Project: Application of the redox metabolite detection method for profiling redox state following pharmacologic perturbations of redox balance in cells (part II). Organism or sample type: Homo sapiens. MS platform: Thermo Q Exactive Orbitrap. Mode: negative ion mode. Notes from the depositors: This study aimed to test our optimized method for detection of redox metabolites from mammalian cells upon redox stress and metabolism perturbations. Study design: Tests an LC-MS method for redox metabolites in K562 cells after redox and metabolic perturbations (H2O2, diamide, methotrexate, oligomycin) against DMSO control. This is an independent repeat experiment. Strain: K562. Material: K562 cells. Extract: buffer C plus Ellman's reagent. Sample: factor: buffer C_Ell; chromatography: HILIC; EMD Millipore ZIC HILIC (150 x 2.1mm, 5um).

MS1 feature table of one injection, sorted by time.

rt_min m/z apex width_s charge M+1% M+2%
2.20 261.492 1.0e5 8 - - -
2.20 247.931 9.7e4 5 - - -
2.20 127.077 8.7e4 17 - - -
2.20 407.130 8.4e4 6 - - -
2.20 238.109 8.2e4 20 - - -
2.20 293.918 7.9e4 6 - - -
2.20 521.994 7.7e4 10 - - -
2.20 220.147 7.6e4 9 - - -
2.20 830.595 7.5e4 9 - - -
2.20 235.134 7.4e4 13 - - -
2.20 225.113 6.3e4 6 - - -
2.20 269.139 6.0e4 9 - - -
2.20 245.933 5.5e4 4 - - -
2.20 523.991 5.4e4 11 - - -
2.20 337.094 5.4e4 6 - - -
2.22 464.302 2.9e5 6 1 40 -
2.22 372.157 2.1e5 10 1 19 -
2.22 429.629 1.3e5 9 2 34 -
2.22 344.036 1.1e5 15 2 45 -
2.22 561.971 1.0e5 7 - - -
2.22 318.986 9.7e4 9 - - -
2.22 273.171 9.4e4 6 - - -
2.22 501.666 8.8e4 8 - - -
2.22 302.991 5.9e4 6 - - -
2.24 350.119 8.3e5 4 1 12 -
2.24 245.130 6.0e5 5 1 15 -
2.24 174.056 3.6e5 11 - - -
2.24 214.109 2.5e5 6 - - -
2.24 207.012 2.4e5 9 - - -
2.24 157.087 2.4e5 13 - - -
2.24 183.103 2.0e5 11 - - -
2.24 154.088 2.0e5 17 - - -
2.24 240.584 1.7e5 3 - - -
2.24 236.039 1.7e5 4 - - -
2.24 185.987 1.5e5 11 - - -
2.24 557.083 1.3e5 6 - - -
2.24 263.577 1.2e5 3 - - -
2.24 408.124 1.1e5 5 - - -
2.24 272.141 1.1e5 6 - - -
2.24 548.147 1.1e5 4 - - -
2.24 185.082 1.0e5 41 - - -
2.24 381.124 1.0e5 6 - - -
2.24 529.165 9.9e4 3 - - -
2.24 832.612 9.8e4 13 - - -
2.24 199.098 9.3e4 11 - - -
2.24 301.158 7.3e4 6 - - -
2.24 807.565 7.2e4 24 - - -
2.24 194.082 7.1e4 15 - - -
2.24 237.134 6.8e4 7 - - -
2.24 581.925 6.4e4 6 - - -
2.24 317.104 6.1e4 9 - - -
2.24 350.986 5.7e4 9 - - -
2.26 236.093 4.6e5 5 - - -
2.26 260.114 1.4e5 5 - - -
2.26 309.102 7.7e4 11 - - -
2.26 270.044 6.4e4 6 - - -
2.27 182.046 9.4e5 13 1 11 -
2.27 141.983 8.2e5 6 - - -
2.27 452.096 4.5e5 9 1 28 12
2.27 192.013 4.0e5 15 - - -
2.27 122.003 2.3e5 9 - - -
2.27 279.992 1.6e5 12 - - -
2.27 261.134 1.0e5 9 - - -
2.27 184.098 9.3e4 17 - - -
2.27 277.029 8.5e4 11 - - -
2.27 531.087 7.0e4 9 - - -
2.27 331.188 6.9e4 6 - - -
2.27 241.145 6.9e4 20 - - -
2.27 103.999 6.5e4 11 - - -
2.27 155.072 6.0e4 13 - - -
2.27 429.125 5.7e4 6 - - -
2.27 361.224 5.5e4 6 - - -
2.31 202.109 7.1e5 19 - - -
2.31 236.003 3.7e5 13 - - -
2.31 239.056 2.6e5 12 - - -
2.31 744.558 2.3e5 47 - - -
2.31 206.005 1.8e5 11 - - -
2.31 138.056 1.0e5 9 - - -
2.35 91.022 9.9e5 73 - - -
2.35 129.060 3.9e5 13 1 18 -
2.35 143.980 3.8e5 13 - - -
2.35 126.996 3.4e5 11 - - -
2.35 197.012 3.2e5 13 - - -
2.35 135.057 2.7e5 19 - - -
2.35 129.062 1.5e5 15 - - -
2.35 156.983 1.4e5 11 - - -
2.35 142.986 9.2e4 9 - - -
2.35 239.968 9.2e4 6 - - -
2.35 445.947 5.5e4 9 - - -
2.35 223.134 5.4e4 13 - - -
2.38 168.013 4.2e5 13 - - -
2.38 93.035 1.5e5 86 - - -
2.38 423.965 1.4e5 4 - - -
2.38 209.990 1.3e5 11 - - -
2.38 75.009 1.3e5 56 - - -
2.38 503.982 1.2e5 11 1 26 -
2.38 87.009 1.1e5 22 - - -
2.38 248.973 9.8e4 6 - - -
2.38 235.134 7.3e4 5 - - -
2.38 134.895 7.0e4 13 - - -
